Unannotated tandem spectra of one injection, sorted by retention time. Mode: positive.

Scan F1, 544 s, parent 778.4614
350.0992 | 173
276.0723 | 68
275.0668 | 398
247.0757 | 89
184.0719 | 1000
179.0461 | 108
172.0600 | 99
166.0953 | 56
165.0869 | 176
130.0491 | 61

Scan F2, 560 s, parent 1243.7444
803.5229 | 50
582.2468 | 39
537.5027 | 42
367.1390 | 179
366.1388 | 1000
204.0869 | 196
186.0771 | 35

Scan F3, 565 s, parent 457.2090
247.1029 | 441
246.0999 | 1000
229.0735 | 76
219.0830 | 72
210.1063 | 56
196.0872 | 149
170.0697 | 57
168.0773 | 54
146.0602 | 138
129.0317 | 84

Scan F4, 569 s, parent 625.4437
623.0268 | 312
622.0252 | 1000
558.0095 | 45
540.0046 | 209
477.9848 | 55
475.9856 | 50
455.9867 | 44
291.9391 | 42
199.0229 | 47
165.0890 | 306

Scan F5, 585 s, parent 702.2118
429.0936 | 241
359.0211 | 303
357.0605 | 243
356.0662 | 401
355.0704 | 1000
341.0156 | 221
299.0634 | 597
285.0081 | 233
223.0627 | 676
184.0686 | 259

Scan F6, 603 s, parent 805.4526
787.4319 | 79
582.2532 | 78
489.3080 | 134
300.1399 | 200
299.1369 | 1000
285.1195 | 99
185.0772 | 62
184.0728 | 784
146.9817 | 96
106.0687 | 62

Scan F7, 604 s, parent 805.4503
787.4496 | 56
582.2290 | 52
502.3161 | 73
300.1404 | 147
299.1349 | 638
286.1251 | 58
285.1228 | 118
243.2870 | 63
185.0808 | 55
184.0737 | 1000

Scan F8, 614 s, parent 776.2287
429.0858 | 157
372.0959 | 153
371.0970 | 290
359.0248 | 372
357.0657 | 147
356.0655 | 338
355.0662 | 1000
299.0611 | 491
223.0602 | 363
184.0713 | 169

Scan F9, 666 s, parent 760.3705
586.4964 | 100
585.5024 | 548
584.4990 | 1000
488.6652 | 79
447.2961 | 78
251.1817 | 81
198.8639 | 86
184.0701 | 228
175.1358 | 75
99.0788 | 121

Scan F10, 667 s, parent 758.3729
679.4573 | 69
585.5026 | 207
584.4966 | 1000
389.2435 | 67
356.0663 | 67
355.0742 | 75
233.1753 | 72
184.0717 | 261
157.1263 | 75
117.0931 | 159

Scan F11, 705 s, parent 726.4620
704.4434 | 22
703.4533 | 12
688.4744 | 12
687.4319 | 123
686.4317 | 452
686.3051 | 12
685.4323 | 1000
664.4534 | 12
607.3890 | 13
551.3172 | 11

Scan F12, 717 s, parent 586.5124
586.5165 | 1000
384.2299 | 46
288.0818 | 48
279.1605 | 38
221.1496 | 38
209.0763 | 58
175.0318 | 50
135.0042 | 77
107.9679 | 47

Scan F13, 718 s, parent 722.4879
685.4421 | 78
588.5198 | 122
587.5178 | 426
586.5125 | 1000
586.4587 | 103
518.9954 | 37
222.9729 | 41
205.1091 | 48
192.0303 | 44
158.9692 | 39

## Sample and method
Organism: Mus musculus
MS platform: maXis
Extract: methanol-water (7:3)
Treatment: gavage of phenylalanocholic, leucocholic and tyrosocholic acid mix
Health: healthy
Background: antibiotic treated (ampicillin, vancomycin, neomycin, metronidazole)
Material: ileum
Method: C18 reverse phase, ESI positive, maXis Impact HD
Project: Antibiotic Mice All Tissue
